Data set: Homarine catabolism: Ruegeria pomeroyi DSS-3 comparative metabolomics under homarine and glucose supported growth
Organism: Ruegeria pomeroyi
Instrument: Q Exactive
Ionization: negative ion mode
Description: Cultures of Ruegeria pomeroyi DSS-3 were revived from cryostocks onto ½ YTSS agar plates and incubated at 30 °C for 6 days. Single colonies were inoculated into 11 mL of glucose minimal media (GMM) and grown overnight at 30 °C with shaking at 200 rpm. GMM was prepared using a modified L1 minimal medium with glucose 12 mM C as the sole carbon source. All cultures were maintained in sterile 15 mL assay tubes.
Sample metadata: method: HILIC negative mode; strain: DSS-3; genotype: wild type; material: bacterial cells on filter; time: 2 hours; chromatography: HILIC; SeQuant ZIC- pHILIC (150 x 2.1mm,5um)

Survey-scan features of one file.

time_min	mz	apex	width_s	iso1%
1.95	137.023	6.1e4	6	-
1.95	138.030	3.6e4	10	-
1.96	163.039	1.5e5	7	-
1.96	305.124	7.3e4	8	-
1.96	339.200	4.3e4	6	-
1.96	144.044	3.5e4	7	-
1.98	148.070	1.4e5	13	-
1.98	157.086	9.2e4	18	-
1.98	169.013	6.4e4	15	-
1.98	159.102	6.0e4	9	-
1.99	138.019	2.0e5	8	-
1.99	150.082	5.0e4	8	-
1.99	128.009	4.9e4	86	-
1.99	206.046	3.6e4	8	-
1.99	78.918	3.5e4	6	-
2.01	171.011	2.1e5	7	-
2.01	215.056	5.2e4	7	-
2.01	185.118	4.3e4	6	-
2.02	164.034	5.3e4	11	-
2.02	116.034	3.8e4	16	-
2.04	131.070	1.6e5	6	-
2.04	214.080	1.5e5	167	-
2.04	373.081	7.4e4	8	-
2.06	150.049	5.1e4	9	-
2.06	87.019	4.7e4	18	-
2.06	213.043	4.7e4	5	-
2.07	245.103	4.2e4	4	-
2.07	226.945	4.0e4	11	-
2.07	297.028	4.0e4	7	-
2.07	139.003	3.8e4	5	-
2.09	135.044	1.7e5	6	-
2.09	146.024	1.5e5	10	-
2.09	363.129	6.4e4	9	-
2.09	173.117	6.1e4	12	-
2.09	195.082	4.8e4	6	-
2.09	174.954	4.3e4	8	-
2.10	120.056	2.2e5	5	-
2.10	173.082	9.7e4	5	-
2.10	146.071	7.9e4	17	-
2.10	61.004	4.5e4	12	-
2.14	193.107	8.3e4	6	-
2.14	169.086	6.0e4	6	-
2.14	172.097	4.3e4	7	-
2.14	80.916	3.4e4	9	-
2.17	339.078	1.8e5	6	-
2.17	115.039	7.9e4	7	-
2.17	185.081	7.0e4	6	-
2.17	229.119	4.8e4	5	-
2.17	226.940	4.2e4	10	-
2.18	110.035	3.4e5	6	-
2.18	120.056	3.2e5	6	-
2.18	95.024	2.9e5	4	-
2.18	150.066	2.8e5	4	-
2.18	123.055	2.5e5	6	-
2.18	131.035	2.5e5	5	-
2.18	147.067	2.2e5	6	-
2.18	175.062	2.2e5	5	-
2.18	118.040	2.1e5	15	-
2.18	97.039	2.0e5	4	-
2.18	135.066	2.0e5	6	-
2.18	111.055	2.0e5	6	-
2.18	171.066	1.8e5	11	-
2.18	138.066	1.8e5	6	-
2.18	108.019	1.8e5	4	-
2.18	149.046	1.7e5	5	-
2.18	125.034	1.7e5	7	-
2.18	61.001	1.7e5	6	-
2.18	121.040	1.6e5	6	-
2.18	189.077	1.5e5	6	-
2.18	159.067	1.5e5	7	-
2.18	157.051	1.5e5	12	-
2.18	177.077	1.4e5	7	-
2.18	162.066	1.4e5	6	-
2.18	108.055	1.4e5	7	-
2.18	152.046	1.3e5	4	-
2.18	186.078	1.3e5	7	-
2.18	111.019	1.3e5	4	-
2.18	173.082	1.2e5	6	-
2.18	137.035	1.2e5	5	-
2.18	164.046	1.1e5	6	-
2.18	133.040	1.0e5	7	-
2.18	113.035	1.0e5	8	-
2.18	69.008	9.7e4	13	-
2.18	67.029	9.7e4	14	-
2.18	134.071	9.7e4	10	-
2.18	116.024	6.7e4	7	-
2.18	161.082	6.6e4	16	-
2.18	135.055	6.4e4	8	-
2.18	123.019	6.4e4	14	-
2.18	126.030	5.9e4	12	-
2.18	200.094	5.6e4	9	-
2.18	150.030	5.0e4	7	-
2.18	99.055	4.4e4	6	-
2.18	119.060	3.9e4	24	-
2.18	183.066	3.8e4	7	-
2.20	61.017	1.1e5	5	-
2.20	76.987	5.5e4	6	-
2.20	61.027	3.9e4	12	-
2.20	321.119	3.4e4	5	-
2.21	137.076	2.5e5	3	-
2.21	74.990	8.2e4	4	-
2.21	241.073	8.0e4	6	-
2.21	151.092	7.1e4	10	-
2.21	164.899	5.9e4	13	-
2.21	166.080	5.2e4	6	-
2.21	112.039	5.2e4	7	-
2.21	115.002	3.7e4	27	-
2.23	265.129	3.1e5	4	-
2.23	245.066	3.0e5	4	-
2.23	109.009	2.5e5	3	-
2.23	136.070	2.0e5	4	-
2.23	203.056	1.4e5	5	-
2.23	187.061	1.3e5	7	-
2.23	159.102	1.2e5	4	-
2.23	143.070	1.1e5	6	-
2.23	201.077	9.8e4	7	-
2.23	173.045	9.8e4	7	-
2.23	199.061	9.2e4	6	-
2.23	179.034	6.5e4	6	-
2.23	145.086	6.1e4	4	-
2.23	286.071	5.9e4	5	-
2.23	227.056	5.2e4	6	-
2.23	103.039	5.2e4	5	-
2.23	177.018	5.0e4	4	-
2.23	131.070	4.9e4	11	-
2.23	82.960	3.7e4	9	-
2.23	118.926	3.6e4	13	-
2.24	357.062	1.5e5	4	-
2.24	215.099	1.1e5	5	-
2.24	312.171	1.1e5	7	35
2.24	129.055	1.0e5	7	-
2.24	143.034	9.0e4	7	-
2.24	189.017	5.2e4	5	-
2.24	431.207	4.9e4	4	-
2.24	204.124	4.7e4	7	-
2.24	185.045	4.6e4	6	-
2.24	870.316	4.3e4	7	-
2.26	100.945	2.2e5	51	-
2.26	108.995	4.3e4	28	-
2.26	170.082	4.2e4	4	-
2.27	85.028	1.9e5	33	-
2.27	164.034	5.5e4	29	-
2.27	114.933	4.9e4	55	-
2.29	102.055	1.3e5	218	-
2.29	87.019	4.4e4	21	-
2.31	65.997	2.4e5	5	-
2.31	133.051	1.7e5	4	-
2.31	130.040	1.6e5	14	-
2.31	162.902	9.9e4	8	-
2.31	272.883	6.2e4	18	-
2.31	195.905	6.2e4	41	-
2.31	138.030	5.2e4	8	-
2.31	310.902	3.4e4	7	-
2.32	61.016	1.1e5	9	-
2.32	169.097	9.3e4	46	-
2.32	215.056	5.8e4	21	-
2.32	162.959	4.2e4	10	-
2.34	233.066	3.0e5	11	-
2.34	87.044	2.9e5	15	-
2.34	165.019	3.7e4	24	-
2.34	157.011	3.5e4	7	-
2.37	117.927	9.2e4	119	-
2.37	176.001	5.9e4	38	-
2.37	221.081	5.7e4	15	-
2.37	134.046	5.2e4	36	-
2.37	78.918	4.0e4	16	-
2.37	88.987	3.9e4	27	-
2.37	123.901	3.9e4	11	-
2.38	228.070	4.2e4	13	-
2.38	123.927	3.6e4	42	-
2.40	140.009	6.7e4	19	-
2.40	226.934	4.9e4	25	-
2.40	146.965	3.9e4	27	-
2.42	61.027	3.9e4	13	-
2.42	129.029	3.6e4	38	-
2.43	194.905	3.2e5	139	-
2.45	160.051	3.7e4	9	-
2.45	116.034	3.4e4	8	-
2.46	274.093	4.3e4	12	-
2.48	152.985	6.8e4	13	-
2.48	132.019	4.6e4	9	-
2.48	202.073	3.5e4	8	-
2.49	161.082	3.4e4	6	-
2.51	61.017	1.2e5	6	-
2.51	187.062	4.6e4	8	-
2.51	164.046	4.2e4	9	-
2.51	165.077	3.5e4	13	-
2.54	61.017	7.2e4	21	-
2.54	63.999	6.3e4	145	-
2.54	126.986	4.4e4	7	-
2.54	98.035	3.7e4	11	-
2.56	283.630	3.9e4	68	-
2.57	108.019	6.9e4	14	-
2.57	85.039	5.7e4	35	-
2.57	76.987	5.7e4	9	-
2.57	84.019	4.8e4	9	-
2.57	104.024	4.6e4	9	-
2.59	96.959	3.3e5	19	-
2.59	65.013	3.1e5	12	-
2.59	148.051	1.7e5	8	-
2.59	133.051	1.3e5	8	-
2.59	474.286	3.9e4	13	-
2.59	61.026	3.5e4	9	-
2.60	162.078	5.8e4	6	-
2.60	127.003	3.8e4	23	-
2.60	123.019	3.7e4	8	-
2.60	139.050	3.4e4	12	-
2.62	188.939	4.5e4	38	-
2.64	80.916	4.6e4	38	-
2.64	122.966	4.5e4	34	-
2.64	94.029	3.8e4	16	-
2.65	198.078	6.6e4	31	-
2.65	133.040	4.9e4	9	-
2.65	119.060	3.7e4	7	-
2.65	157.086	3.6e4	10	-
2.65	126.030	3.5e4	9	-
2.65	101.034	3.5e4	14	-
2.67	206.046	4.7e4	37	-
2.68	115.006	5.1e4	51	-
2.71	226.926	3.4e4	6	-
2.71	82.960	3.4e4	9	-
2.73	61.036	9.0e4	17	-
2.73	208.934	3.3e4	13	-
2.78	123.901	4.2e4	29	-
2.78	248.080	4.0e4	7	-
2.81	134.046	3.5e4	5	-
2.82	61.016	9.5e4	4	-
2.84	61.026	4.7e4	53	-
2.84	61.004	4.5e4	7	-
2.86	67.029	6.8e4	11	-
2.86	72.992	4.4e4	20	-
2.86	110.043	3.5e4	8	-
2.86	172.062	3.5e4	10	-
2.87	226.923	3.9e4	12	-
2.87	78.918	3.5e4	8	-
2.94	63.999	6.5e4	68	-
2.95	133.051	2.8e5	6	-
2.95	131.035	2.7e5	4	-
2.95	130.040	2.6e5	9	-
2.95	171.067	2.6e5	6	-
2.95	136.051	2.5e5	12	-
2.95	148.051	2.5e5	6	-
2.95	159.067	2.3e5	7	-
2.95	150.066	2.0e5	12	-
2.95	147.067	1.9e5	9	-
2.95	186.078	1.9e5	4	-
2.95	157.051	1.8e5	6	-
2.95	111.019	1.4e5	19	-
2.95	162.066	1.3e5	7	-
2.95	144.056	1.3e5	4	-
2.95	173.082	1.2e5	7	-
2.95	90.009	1.2e5	6	-
2.95	198.078	1.1e5	6	-
2.95	189.077	1.0e5	5	-
2.95	162.078	1.0e5	6	-
2.95	161.046	9.5e4	5	-
2.95	187.062	6.8e4	8	-
2.95	173.046	6.8e4	14	-
2.95	146.035	6.6e4	10	-
2.95	190.073	5.7e4	12	-
2.95	89.013	4.8e4	14	-
2.95	98.035	4.4e4	15	-
2.95	133.040	4.3e4	11	-
2.97	257.078	7.0e4	7	-
2.97	206.046	4.2e4	11	-
2.97	226.919	3.8e4	10	-
2.98	185.082	3.6e4	8	-
3.00	118.926	3.9e4	6	-
3.02	206.162	5.3e4	54	-
3.02	101.023	5.0e4	58	-
3.03	339.200	3.6e4	9	-
3.08	61.016	8.2e4	18	-
3.08	61.003	6.8e4	6	-
3.08	130.057	3.7e4	15	-
3.11	128.053	5.7e4	14	-
3.11	171.102	4.6e4	9	-
3.11	337.331	4.1e4	10	-
3.11	87.019	3.8e4	6	-
3.13	61.037	4.6e4	5	-
3.13	226.915	4.6e4	17	-
3.13	78.918	3.9e4	27	-
3.16	120.056	3.3e5	5	-
3.16	105.045	3.1e5	6	-
3.16	121.051	2.8e5	6	-
3.16	68.013	2.8e5	25	-
3.16	130.040	2.6e5	5	-
3.16	133.051	2.4e5	10	-
3.16	148.051	2.2e5	8	-
3.16	150.066	2.2e5	5	-
3.16	131.035	2.1e5	5	-
3.16	163.062	2.0e5	10	-
3.16	171.067	2.0e5	5	-
3.16	147.067	2.0e5	5	-
3.16	122.035	1.9e5	5	-
3.16	66.008	1.7e5	9	-
3.16	67.029	1.2e5	4	-
3.16	76.987	1.0e5	10	-
3.16	146.071	1.0e5	9	-
3.16	134.071	1.0e5	6	-
3.16	93.008	9.6e4	11	-
3.16	149.046	9.4e4	15	-
3.16	172.062	9.0e4	7	-
3.16	119.060	9.0e4	16	-
3.16	198.078	8.8e4	6	-
3.16	161.046	6.8e4	19	-
3.16	116.024	6.7e4	9	-
3.16	173.046	6.1e4	7	-
3.16	161.082	5.6e4	11	-
3.16	100.003	4.5e4	9	-
3.16	72.992	3.8e4	6	-
3.16	84.019	3.8e4	11	-
3.16	84.044	3.7e4	9	-
3.18	190.073	4.9e4	9	-
3.18	114.055	4.7e4	20	-
3.18	155.946	4.5e4	67	-
3.18	206.046	3.5e4	23	-
3.21	61.017	1.4e5	9	-
3.21	101.023	5.7e4	8	-
3.22	473.282	1.2e5	229	-
3.22	90.009	6.4e4	9	-
3.22	146.965	4.7e4	22	-
3.24	94.029	3.7e4	7	-
3.26	248.080	4.7e4	16	-
3.27	208.934	4.0e4	6	-
3.27	126.904	3.4e4	9	-
3.27	118.004	3.3e4	7	-
3.29	136.990	7.7e4	18	-
3.29	71.013	5.0e4	27	-
3.29	114.933	3.4e4	14	-
3.32	80.916	4.5e4	21	-
3.35	61.008	4.1e4	9	-
3.37	214.081	1.3e5	20	-
3.38	129.055	3.5e4	12	-
3.40	67.029	6.4e4	7	-
3.41	84.019	3.5e4	6	-
3.41	336.898	3.5e4	33	-
3.43	171.067	1.8e5	6	-
3.43	90.009	8.2e4	4	-
3.43	198.078	7.3e4	11	-
3.43	146.035	4.8e4	6	-
3.43	202.073	4.0e4	6	-
3.45	165.077	6.8e4	20	-
3.45	128.009	5.0e4	103	-
3.46	226.911	4.5e4	15	-
3.46	114.933	4.4e4	6	-
3.46	122.966	3.6e4	14	-
3.48	73.028	1.6e5	173	-
3.49	61.017	9.5e4	11	-
3.49	164.034	4.6e4	16	-
3.51	123.055	3.3e5	4	-
3.51	97.039	3.1e5	4	-
3.51	111.055	3.1e5	4	-
3.51	108.019	2.9e5	4	-
3.51	65.997	2.9e5	4	-
3.51	150.066	2.8e5	4	-
3.51	138.066	2.6e5	4	-
3.51	149.046	2.5e5	7	-
3.51	135.067	2.5e5	4	-
3.51	118.040	2.3e5	4	-
3.51	175.062	2.2e5	5	-
3.51	98.024	2.2e5	5	-
3.51	177.077	2.2e5	6	-
3.51	147.067	2.2e5	4	-
3.51	125.034	2.1e5	9	-
3.51	159.067	2.0e5	8	-
3.51	108.055	1.9e5	4	-
3.51	111.019	1.9e5	5	-
3.51	69.008	1.9e5	5	-
3.51	121.040	1.8e5	5	-
3.51	157.051	1.8e5	5	-
3.51	162.066	1.7e5	6	-
3.51	134.071	1.6e5	6	-
3.51	113.034	1.4e5	6	-
3.51	93.008	1.3e5	4	-
3.51	167.057	1.1e5	9	-
3.51	164.046	1.1e5	6	-
3.51	162.078	1.1e5	10	-
3.51	152.045	1.1e5	5	-
3.51	127.050	9.9e4	6	-
3.51	138.030	9.7e4	8	-
3.51	189.077	9.5e4	3	-
3.51	98.035	9.0e4	9	-
3.51	85.039	6.0e4	35	-
3.51	71.013	5.1e4	12	-
3.51	85.998	5.0e4	48	-
3.51	194.075	4.6e4	16	-
3.51	116.034	4.1e4	24	-
3.52	115.002	4.6e4	11	-
3.54	169.069	1.4e5	19	-
3.54	103.039	5.7e4	46	-
3.56	141.074	5.1e4	9	-
3.56	226.907	4.3e4	11	-
3.56	228.070	4.1e4	7	-
3.57	114.055	8.8e4	39	-
3.57	126.904	3.6e4	9	-
3.59	122.024	6.3e4	40	-
3.59	76.011	5.4e4	45	-
3.60	160.972	7.3e4	17	-
3.62	189.077	8.5e4	16	-
3.62	173.046	6.7e4	6	-
